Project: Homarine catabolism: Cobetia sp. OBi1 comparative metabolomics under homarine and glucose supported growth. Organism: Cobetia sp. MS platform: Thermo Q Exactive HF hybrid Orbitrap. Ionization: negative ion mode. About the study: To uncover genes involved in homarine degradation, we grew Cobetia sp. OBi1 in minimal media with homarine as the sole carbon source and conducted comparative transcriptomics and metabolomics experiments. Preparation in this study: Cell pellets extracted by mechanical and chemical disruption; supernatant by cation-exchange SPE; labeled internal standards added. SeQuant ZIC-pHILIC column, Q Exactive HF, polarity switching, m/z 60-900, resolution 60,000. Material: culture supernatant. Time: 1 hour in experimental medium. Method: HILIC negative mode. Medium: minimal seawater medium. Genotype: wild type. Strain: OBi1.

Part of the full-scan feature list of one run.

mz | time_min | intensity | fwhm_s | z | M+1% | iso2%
108.019 | 7.85 | 1.4e5 | 9 | - | - | -
175.062 | 7.85 | 1.3e5 | 19 | - | - | -
177.078 | 7.85 | 1.0e5 | 8 | - | - | -
217.108 | 7.85 | 9.1e4 | 11 | - | - | -
100.003 | 7.85 | 5.3e4 | 18 | - | - | -
497.173 | 7.88 | 1.7e5 | 22 | - | - | -
336.899 | 7.88 | 1.3e5 | 15 | - | - | -
328.169 | 7.89 | 8.0e4 | 15 | - | - | -
143.071 | 7.89 | 7.8e4 | 8 | - | - | -
94.029 | 7.89 | 7.6e4 | 8 | - | - | -
288.910 | 7.91 | 3.9e5 | 21 | - | - | -
295.051 | 7.91 | 2.7e5 | 17 | - | - | -
116.034 | 7.91 | 1.9e5 | 14 | - | - | -
230.013 | 7.91 | 1.4e5 | 17 | - | - | -
169.834 | 7.91 | 1.3e5 | 18 | - | - | -
92.927 | 7.91 | 1.2e5 | 15 | - | - | -
170.833 | 7.91 | 1.0e5 | 16 | - | - | -
61.036 | 7.91 | 7.0e4 | 6 | - | - | -
133.040 | 7.91 | 6.8e4 | 4 | - | - | -
364.890 | 7.93 | 1.2e5 | 25 | - | - | -
127.050 | 7.93 | 5.6e4 | 9 | - | - | -
209.934 | 7.94 | 3.7e5 | 16 | 1 | 18 | 39
246.058 | 7.94 | 1.4e5 | 14 | - | - | -
167.836 | 7.94 | 1.2e5 | 17 | - | - | -
135.894 | 7.94 | 8.0e4 | 10 | - | - | -
242.104 | 7.94 | 5.4e4 | 6 | - | - | -
124.034 | 7.94 | 5.1e4 | 7 | - | - | -
109.941 | 7.96 | 2.4e5 | 29 | - | - | -
136.891 | 7.96 | 1.7e5 | 15 | - | - | -
238.089 | 7.96 | 8.5e4 | 7 | - | - | -
195.906 | 7.96 | 7.5e4 | 19 | - | - | -
326.188 | 7.96 | 6.5e4 | 21 | - | - | -
130.956 | 7.97 | 1.2e5 | 15 | - | - | -
239.097 | 7.99 | 6.9e4 | 9 | - | - | -
80.916 | 7.99 | 6.6e4 | 5 | - | - | -
132.954 | 7.99 | 6.2e4 | 9 | - | - | -
257.940 | 7.99 | 6.0e4 | 9 | - | - | -
98.966 | 8.00 | 2.3e5 | 13 | - | - | -
212.928 | 8.00 | 1.2e5 | 13 | - | - | -
94.924 | 8.00 | 1.1e5 | 9 | - | - | -
289.909 | 8.00 | 7.2e4 | 6 | - | - | -
287.912 | 8.02 | 1.3e5 | 17 | - | - | -
297.048 | 8.02 | 1.3e5 | 20 | - | - | -
299.093 | 8.02 | 8.8e4 | 5 | - | - | -
168.836 | 8.04 | 7.4e4 | 15 | - | - | -
139.975 | 8.05 | 5.4e4 | 6 | - | - | -
283.630 | 8.08 | 7.6e4 | 7 | - | - | -
102.055 | 8.10 | 1.9e5 | 236 | - | - | -
249.970 | 8.10 | 9.2e4 | 90 | - | - | -
268.902 | 8.10 | 7.4e4 | 12 | - | - | -
366.888 | 8.10 | 5.1e4 | 8 | - | - | -
136.051 | 8.11 | 4.0e5 | 8 | - | - | -
149.045 | 8.11 | 3.9e5 | 16 | - | - | -
110.035 | 8.11 | 2.6e5 | 9 | - | - | -
66.009 | 8.11 | 2.1e5 | 14 | - | - | -
177.981 | 8.11 | 1.4e5 | 11 | - | - | -
134.072 | 8.11 | 1.3e5 | 11 | - | - | -
69.008 | 8.11 | 9.3e4 | 10 | - | - | -
173.046 | 8.11 | 8.4e4 | 9 | - | - | -
120.019 | 8.11 | 5.0e4 | 10 | - | - | -
145.051 | 8.13 | 4.7e5 | 6 | - | - | -
120.056 | 8.13 | 3.4e5 | 11 | - | - | -
121.051 | 8.13 | 3.4e5 | 6 | - | - | -
148.051 | 8.13 | 3.2e5 | 9 | - | - | -
171.067 | 8.13 | 3.2e5 | 5 | - | - | -
163.062 | 8.13 | 2.7e5 | 10 | - | - | -
130.040 | 8.13 | 2.7e5 | 5 | - | - | -
134.035 | 8.13 | 2.7e5 | 7 | - | - | -
147.067 | 8.13 | 2.0e5 | 11 | - | - | -
159.067 | 8.13 | 2.0e5 | 6 | - | - | -
162.067 | 8.13 | 1.6e5 | 10 | - | - | -
144.056 | 8.13 | 1.4e5 | 8 | - | - | -
146.072 | 8.13 | 1.3e5 | 7 | - | - | -
96.056 | 8.13 | 1.2e5 | 36 | - | - | -
161.083 | 8.13 | 1.0e5 | 6 | - | - | -
206.163 | 8.13 | 8.2e4 | 9 | - | - | -
172.062 | 8.13 | 6.9e4 | 7 | - | - | -
135.056 | 8.13 | 6.8e4 | 10 | - | - | -
179.035 | 8.14 | 4.2e5 | 13 | - | - | -
82.029 | 8.14 | 3.4e5 | 12 | - | - | -
114.019 | 8.14 | 1.6e5 | 16 | - | - | -
137.035 | 8.14 | 1.3e5 | 30 | - | - | -
157.011 | 8.14 | 1.2e5 | 67 | - | - | -
165.078 | 8.14 | 9.7e4 | 6 | - | - | -
440.897 | 8.14 | 8.6e4 | 11 | - | - | -
110.043 | 8.14 | 7.5e4 | 6 | - | - | -
362.919 | 8.17 | 3.8e5 | 13 | - | - | -
135.044 | 8.17 | 1.3e5 | 15 | - | - | -
124.121 | 8.19 | 3.8e5 | 13 | - | - | -
65.997 | 8.19 | 1.9e5 | 12 | - | - | -
146.035 | 8.19 | 8.7e4 | 9 | - | - | -
114.934 | 8.19 | 7.8e4 | 7 | - | - | -
84.027 | 8.19 | 5.1e4 | 8 | - | - | -
135.029 | 8.21 | 2.0e5 | 5 | - | - | -
108.056 | 8.21 | 1.3e5 | 26 | - | - | -
76.987 | 8.21 | 1.1e5 | 18 | - | - | -
121.040 | 8.21 | 1.1e5 | 10 | - | - | -
93.008 | 8.21 | 1.0e5 | 8 | - | - | -
117.091 | 8.21 | 8.3e4 | 89 | - | - | -
80.916 | 8.21 | 7.6e4 | 12 | - | - | -
